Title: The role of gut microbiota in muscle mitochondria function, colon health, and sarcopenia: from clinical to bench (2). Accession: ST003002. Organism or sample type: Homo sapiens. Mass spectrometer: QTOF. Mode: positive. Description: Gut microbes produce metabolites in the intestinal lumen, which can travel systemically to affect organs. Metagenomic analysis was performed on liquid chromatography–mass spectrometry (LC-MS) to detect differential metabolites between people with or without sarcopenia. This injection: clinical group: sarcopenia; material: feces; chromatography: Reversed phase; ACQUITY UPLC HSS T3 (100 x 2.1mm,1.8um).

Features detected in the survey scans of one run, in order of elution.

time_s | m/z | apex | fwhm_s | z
411 | 241.2 | 3.3e2 | 6 | -
412 | 291.2 | 1.6e3 | 3 | -
412 | 97.1 | 4.6e2 | 2 | -
412 | 349.2 | 4.1e2 | 20 | -
412 | 225.1 | 3.3e2 | 2 | -
413 | 347.2 | 2.5e2 | 5 | -
414 | 351.2 | 8.4e2 | 29 | -
414 | 359.2 | 4.2e2 | 3 | -
414 | 305.2 | 3.5e2 | 7 | -
414 | 316.3 | 3.1e2 | 2 | -
414 | 333.2 | 8.9e2 | 35 | -
414 | 296.3 | 7.2e2 | 3 | -
414 | 291.2 | 4.5e2 | 28 | -
414 | 277.2 | 2.9e2 | 6 | -
415 | 406.3 | 3.9e2 | 2 | -
415 | 159.0 | 3.6e2 | 11 | -
415 | 428.3 | 7.4e2 | 2 | -
415 | 94.0 | 5.1e2 | 428 | -
416 | 295.2 | 9.1e2 | 9 | -
416 | 645.3 | 4.4e2 | 3 | -
416 | 255.2 | 3.9e2 | 16 | -
416 | 89.1 | 3.4e2 | 8 | -
416 | 323.2 | 3.2e2 | 8 | -
417 | 311.2 | 6.2e2 | 39 | -
418 | 647.3 | 5.0e2 | 2 | -
418 | 301.2 | 3.0e2 | 2 | -
418 | 714.3 | 6.5e2 | 4 | 1
419 | 416.2 | 5.7e2 | 4 | -
419 | 309.2 | 5.4e2 | 33 | -
420 | 287.1 | 7.0e2 | 2 | -
420 | 269.2 | 3.7e2 | 21 | -
420 | 349.2 | 2.9e2 | 2 | -
420 | 455.4 | 4.9e2 | 2 | -
421 | 425.1 | 6.7e2 | 2 | -
421 | 391.3 | 3.8e2 | 3 | -
422 | 487.3 | 3.2e2 | 2 | -
424 | 716.3 | 7.5e2 | 5 | 1
424 | 619.3 | 5.4e2 | 3 | -
425 | 621.3 | 1.2e3 | 4 | 1
425 | 609.3 | 5.2e2 | 13 | -
425 | 655.3 | 4.4e2 | 9 | -
425 | 718.3 | 2.5e2 | 2 | -
425 | 645.3 | 6.0e2 | 3 | -
426 | 189.1 | 5.9e2 | 4 | -
426 | 607.3 | 5.4e2 | 18 | -
426 | 625.3 | 2.3e2 | 4 | -
427 | 633.3 | 8.6e2 | 8 | 1
427 | 581.3 | 6.1e2 | 6 | -
427 | 470.3 | 7.6e2 | 6 | -
427 | 358.3 | 6.7e2 | 4 | -
427 | 305.2 | 4.0e2 | 7 | -
428 | 470.4 | 3.7e2 | 6 | -
428 | 180.1 | 1.4e3 | 10 | -
430 | 468.2 | 8.0e2 | 7 | -
430 | 310.3 | 5.2e2 | 10 | -
430 | 632.3 | 4.2e2 | 5 | -
430 | 343.2 | 2.5e2 | 3 | -
431 | 631.3 | 1.0e3 | 13 | -
433 | 1021.6 | 5.7e2 | 2 | -
434 | 803.5 | 6.4e2 | 2 | -
434 | 373.3 | 6.8e2 | 3 | -
435 | 716.3 | 5.0e2 | 3 | -
435 | 645.3 | 4.2e2 | 6 | -
435 | 289.3 | 3.4e2 | 3 | -
435 | 589.3 | 3.3e2 | 5 | -
436 | 263.0 | 6.6e2 | 19 | -
436 | 372.2 | 4.7e2 | 4 | -
436 | 253.2 | 5.0e2 | 21 | -
437 | 159.0 | 3.8e2 | 9 | -
437 | 228.2 | 3.5e2 | 14 | -
437 | 763.4 | 1.6e3 | 3 | 1
437 | 417.3 | 8.1e2 | 3 | -
437 | 579.4 | 7.4e2 | 3 | -
437 | 258.3 | 5.1e2 | 3 | -
437 | 581.2 | 4.0e2 | 3 | -
437 | 583.3 | 3.9e2 | 3 | -
437 | 353.1 | 3.8e2 | 4 | -
437 | 275.2 | 3.1e2 | 4 | -
438 | 758.5 | 3.5e2 | 2 | -
438 | 475.3 | 1.1e3 | 3 | 1
439 | 303.3 | 1.3e3 | 5 | -
439 | 433.2 | 4.8e2 | 4 | -
439 | 585.3 | 4.1e2 | 3 | -
439 | 95.1 | 3.4e2 | 13 | -
439 | 369.2 | 2.9e2 | 6 | -
439 | 570.5 | 2.3e2 | 5 | -
439 | 390.4 | 7.2e2 | 4 | -
439 | 321.2 | 3.8e2 | 15 | -
439 | 361.2 | 3.6e2 | 4 | -
441 | 437.2 | 1.7e3 | 3 | 1
441 | 621.3 | 1.6e3 | 3 | 1
441 | 288.3 | 1.5e3 | 13 | -
441 | 432.2 | 9.3e2 | 3 | -
441 | 453.2 | 6.1e2 | 4 | -
441 | 89.1 | 3.5e2 | 17 | -
441 | 535.3 | 3.1e2 | 12 | -
441 | 633.4 | 1.7e3 | 6 | 1
441 | 119.1 | 6.6e2 | 3 | -
442 | 315.3 | 8.2e2 | 3 | -
442 | 297.2 | 8.0e2 | 4 | -
